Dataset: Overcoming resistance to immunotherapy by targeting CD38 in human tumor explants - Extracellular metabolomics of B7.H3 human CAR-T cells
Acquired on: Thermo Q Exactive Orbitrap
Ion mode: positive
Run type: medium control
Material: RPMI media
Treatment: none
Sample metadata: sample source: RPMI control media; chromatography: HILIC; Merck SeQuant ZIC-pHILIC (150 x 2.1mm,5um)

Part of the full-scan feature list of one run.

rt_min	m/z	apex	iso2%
5.09	141.066	6.1e6	-
5.09	157.061	4.8e6	-
5.11	114.066	2.5e7	-
5.11	104.071	4.5e6	-
5.13	112.087	5.3e6	-
5.13	166.098	4.7e6	-
5.15	171.077	7.1e6	-
5.16	294.155	1.1e8	-
5.16	231.098	2.0e7	2
5.16	302.125	6.5e6	-
5.16	277.148	5.8e6	-
5.16	120.066	4.4e6	-
5.16	204.087	3.8e6	-
5.20	158.118	5.6e7	1
5.20	140.107	9.3e6	-
5.20	111.081	6.4e6	-
5.20	104.071	5.7e6	-
5.22	185.092	2.7e7	-
5.22	120.066	4.5e6	-
5.24	137.046	2.8e8	-
5.24	112.051	1.8e7	-
5.24	159.028	1.2e7	-
5.24	138.043	4.3e6	-
5.24	255.098	4.0e6	-
5.24	118.086	4.0e6	-
5.26	114.066	1.4e7	-
5.26	141.066	1.1e7	-
5.26	146.081	8.6e6	-
5.26	86.060	8.0e6	-
5.26	112.087	6.8e6	-
5.26	83.060	4.7e6	-
5.26	73.076	4.5e6	-
5.26	154.098	4.3e6	-
5.28	173.092	9.1e7	1
5.28	148.061	2.5e7	-
5.30	132.102	1.5e8	-
5.30	86.097	3.4e7	-
5.30	202.071	1.1e7	-
5.30	155.082	5.8e6	-
5.34	86.097	9.7e7	-
